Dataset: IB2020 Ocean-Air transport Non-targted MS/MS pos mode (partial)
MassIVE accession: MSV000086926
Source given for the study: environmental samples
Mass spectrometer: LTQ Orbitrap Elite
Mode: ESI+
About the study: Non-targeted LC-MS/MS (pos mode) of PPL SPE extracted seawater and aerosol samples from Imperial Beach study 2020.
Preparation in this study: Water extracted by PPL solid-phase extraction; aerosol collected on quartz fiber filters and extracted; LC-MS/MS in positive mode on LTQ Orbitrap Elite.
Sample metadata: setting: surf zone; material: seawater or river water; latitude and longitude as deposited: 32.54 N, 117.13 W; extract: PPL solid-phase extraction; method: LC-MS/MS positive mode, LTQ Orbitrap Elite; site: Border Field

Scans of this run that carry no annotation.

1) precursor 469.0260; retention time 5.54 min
54.998 13
57.047 13
81.034 38
97.977 16
103.104 14
127.022 14
132.914 17
141.055 53
175.226 16
196.809 14
197.843 15
220.954 100
227.227 14
262.072 27
276.045 15
344.146 16
436.189 28
437.137 33

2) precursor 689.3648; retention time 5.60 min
60.018 1
63.908 1
66.057 1
67.908 1
82.030 1
102.139 1
106.846 1
110.033 1
121.137 1
133.886 1
176.106 37
177.115 2
183.028 1
194.908 1
206.117 4
206.831 1
234.113 3
278.115 1
322.009 1
423.110 1
455.072 1
492.528 1
601.347 38
689.363 100

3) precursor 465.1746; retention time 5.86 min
71.004 1
112.973 1
115.898 1
125.881 1
135.030 1
150.871 1
151.027 1
152.846 1
182.848 1
405.154 2
421.181 2
433.145 2
447.156 1
447.285 22
465.170 100

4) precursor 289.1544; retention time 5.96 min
95.085 4
97.064 20
108.044 12
122.060 35
124.075 5
136.076 3
138.091 75
138.127 12
139.094 5
140.107 28
150.055 100
151.058 5
152.070 17
160.075 5
164.070 48
165.074 4
166.086 2
202.086 5
202.122 5
216.102 3
229.084 3
229.120 3
230.117 18
231.120 2
233.115 2
243.136 2
244.098 5
244.132 13
247.146 3
261.107 4
261.161 6
271.167 2
272.074 3
272.128 42
273.131 5
289.151 64

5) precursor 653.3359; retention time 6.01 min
60.091 6
63.054 5
65.899 5
92.948 5
95.049 7
110.145 7
125.057 6
139.039 6
151.074 10
184.072 19
187.111 6
223.108 6
229.122 7
407.654 6
523.183 6
528.259 10
585.225 6
653.328 100

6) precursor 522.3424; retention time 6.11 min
110.096 6
416.313 3
434.325 13
486.323 2
504.330 15
522.336 100

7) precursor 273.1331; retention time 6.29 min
66.086 23
157.101 35
170.811 17
171.116 38
185.096 44
185.130 31
189.091 19
199.075 45
199.111 68
212.200 81
213.054 22
213.089 100
213.128 70
213.163 37
217.085 29
217.121 33
227.106 61
227.142 43
231.101 55
231.138 40
241.049 40
241.085 44
241.122 42
245.078 19
245.095 34
245.116 75
245.153 30
248.063 27
253.065 52
255.102 43
255.138 73
255.175 31
258.104 34
258.139 18
261.069 50
267.079 50

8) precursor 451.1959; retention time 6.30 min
94.890 1
105.956 1
110.968 1
132.019 1
132.877 1
142.993 1
176.851 1
179.160 1
181.226 1
201.987 1
238.123 1
241.084 1
242.151 1
281.149 2
284.740 1
292.685 1
327.312 1
335.158 1
375.140 1
389.153 1
391.135 3
407.167 3
418.966 1
419.128 3
419.169 3
433.184 3
451.202 100

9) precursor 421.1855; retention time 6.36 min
69.899 1
74.039 1
123.007 1
127.038 1
137.902 1
165.090 1
168.065 1
173.096 1
191.070 1
199.110 2
201.125 1
267.831 1
295.771 1
320.984 1
324.833 1
347.158 1
361.126 3
377.153 3
377.192 2
389.119 4
389.162 4
389.204 3
403.175 2
421.188 100

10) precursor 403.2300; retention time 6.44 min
112.112 1
325.144 1
326.283 3
327.286 1
343.155 1
370.274 3
371.148 1
371.277 1
372.288 2
373.290 1
385.164 1
385.200 1
403.226 100

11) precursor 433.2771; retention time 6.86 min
433.193 10
433.230 3
433.276 100

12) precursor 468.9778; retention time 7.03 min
169.013 6
174.067 13
175.075 5
176.078 1
186.016 2
300.971 1
324.062 1
326.951 1
327.049 1
342.073 1
468.977 100
